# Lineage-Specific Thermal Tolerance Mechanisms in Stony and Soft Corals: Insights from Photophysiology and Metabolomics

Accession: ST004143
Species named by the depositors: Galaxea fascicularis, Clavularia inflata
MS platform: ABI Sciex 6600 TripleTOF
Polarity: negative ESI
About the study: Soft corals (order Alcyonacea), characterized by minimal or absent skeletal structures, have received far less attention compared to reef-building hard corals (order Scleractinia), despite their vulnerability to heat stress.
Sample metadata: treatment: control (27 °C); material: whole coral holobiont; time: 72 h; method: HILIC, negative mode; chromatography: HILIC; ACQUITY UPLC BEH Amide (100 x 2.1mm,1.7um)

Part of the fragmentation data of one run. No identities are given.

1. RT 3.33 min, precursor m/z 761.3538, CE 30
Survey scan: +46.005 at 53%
- 761.361 ... 999
- 701.399 ... 66
- 701.373 ... 496
- 415.140 ... 356
- 397.154 ... 149
- 397.137 ... 597
- 397.121 ... 100
- 303.232 ... 587

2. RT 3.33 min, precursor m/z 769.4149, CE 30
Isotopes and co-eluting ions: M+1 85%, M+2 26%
- 769.412 ... 999
- 751.407 ... 42
- 581.307 ... 112

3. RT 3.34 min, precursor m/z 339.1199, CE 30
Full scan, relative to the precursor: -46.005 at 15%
- 260.961 ... 999
- 249.087 ... 501
- 249.041 ... 100
- 222.090 ... 190
- 222.074 ... 379
- 206.083 ... 183
- 201.062 ... 451
- 195.105 ... 178
- 176.070 ... 506
- 175.109 ... 84
- 174.993 ... 504
- 174.055 ... 122
- 173.070 ... 251
- 158.058 ... 763
- 149.066 ... 155
- 114.976 ... 136
- 75.011 ... 165
- 61.994 ... 50
- 59.014 ... 573
- 41.997 ... 60

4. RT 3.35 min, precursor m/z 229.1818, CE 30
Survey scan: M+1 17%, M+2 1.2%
- 112.991 ... 999

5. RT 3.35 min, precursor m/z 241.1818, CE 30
- 61.988 ... 292
- 59.012 ... 999

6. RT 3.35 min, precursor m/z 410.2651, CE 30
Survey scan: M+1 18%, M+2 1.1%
- 410.265 ... 999
- 140.011 ... 111

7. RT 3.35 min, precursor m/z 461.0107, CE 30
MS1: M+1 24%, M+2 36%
- 299.000 ... 999

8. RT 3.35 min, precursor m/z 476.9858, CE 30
- 416.949 ... 999
- 374.940 ... 355
- 334.944 ... 559
- 293.157 ... 314
- 258.118 ... 295
- 192.956 ... 85

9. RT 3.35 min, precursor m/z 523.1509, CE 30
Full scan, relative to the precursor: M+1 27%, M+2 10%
- 303.135 ... 42
- 148.007 ... 999
- 70.031 ... 62

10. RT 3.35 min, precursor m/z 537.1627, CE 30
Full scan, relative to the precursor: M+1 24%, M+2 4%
- 162.024 ... 999

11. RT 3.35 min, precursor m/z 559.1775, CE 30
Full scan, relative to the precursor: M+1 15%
- 89.029 ... 999

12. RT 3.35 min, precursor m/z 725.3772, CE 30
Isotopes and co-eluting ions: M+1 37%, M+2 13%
- 415.132 ... 409
- 397.141 ... 519
- 397.123 ... 999
- 327.238 ... 871
- 61.987 ... 47

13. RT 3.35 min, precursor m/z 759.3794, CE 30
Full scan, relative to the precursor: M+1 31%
- 699.379 ... 78
- 699.345 ... 624
- 699.325 ... 234
- 415.153 ... 751
- 397.129 ... 999
- 301.211 ... 512

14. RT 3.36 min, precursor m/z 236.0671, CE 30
- 61.992 ... 999

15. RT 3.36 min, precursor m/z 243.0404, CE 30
- 86.991 ... 341
- 68.995 ... 233
- 61.988 ... 999

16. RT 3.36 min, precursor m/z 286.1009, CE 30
- 135.061 ... 134
- 93.045 ... 999
- 61.988 ... 302
- 59.014 ... 619
- 41.999 ... 298

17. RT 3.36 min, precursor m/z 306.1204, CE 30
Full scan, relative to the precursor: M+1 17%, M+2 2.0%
- 116.932 ... 915
- 61.987 ... 999

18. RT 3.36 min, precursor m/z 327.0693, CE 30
- 59.015 ... 999

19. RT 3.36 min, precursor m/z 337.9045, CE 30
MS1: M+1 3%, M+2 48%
- 259.960 ... 300
- 248.975 ... 999

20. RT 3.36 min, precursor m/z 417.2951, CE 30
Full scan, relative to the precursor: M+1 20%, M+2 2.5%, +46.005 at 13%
- 399.001 ... 208
- 356.972 ... 590
- 266.935 ... 170
- 102.062 ... 420
- 102.053 ... 420
- 59.015 ... 999

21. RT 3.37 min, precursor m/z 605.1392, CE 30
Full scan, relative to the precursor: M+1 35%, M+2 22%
- 295.028 ... 999

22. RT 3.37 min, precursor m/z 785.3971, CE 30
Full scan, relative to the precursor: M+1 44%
- 725.362 ... 352
- 415.157 ... 89
- 415.142 ... 200
- 397.132 ... 999
- 327.225 ... 79

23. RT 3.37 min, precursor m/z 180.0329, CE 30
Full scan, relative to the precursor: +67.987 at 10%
- 79.954 ... 999

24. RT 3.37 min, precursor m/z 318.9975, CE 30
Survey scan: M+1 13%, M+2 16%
- 300.991 ... 301
- 236.997 ... 89
- 216.945 ... 85
- 201.959 ... 328
- 176.970 ... 999
- 161.012 ... 183
- 158.957 ... 146
- 134.962 ... 336
- 117.031 ... 375
- 59.018 ... 133

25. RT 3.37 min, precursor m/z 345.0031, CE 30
- 203.019 ... 545
- 202.987 ... 654
- 201.024 ... 651
- 201.017 ... 145
- 187.015 ... 70
- 59.015 ... 999

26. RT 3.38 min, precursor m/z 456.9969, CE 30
- 374.985 ... 101
- 217.004 ... 999
- 173.008 ... 137

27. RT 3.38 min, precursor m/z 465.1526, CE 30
- 258.080 ... 999
- 231.074 ... 203
- 119.035 ... 97
- 89.022 ... 84

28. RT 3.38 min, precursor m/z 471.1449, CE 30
- 61.989 ... 999

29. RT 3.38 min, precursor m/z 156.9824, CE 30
- 96.979 ... 240
- 81.952 ... 402
- 59.015 ... 999

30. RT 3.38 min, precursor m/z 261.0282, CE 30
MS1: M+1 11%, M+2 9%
- 261.025 ... 745
- 124.043 ... 377
- 96.960 ... 999
- 78.034 ... 407
- 70.031 ... 206
- 59.015 ... 283
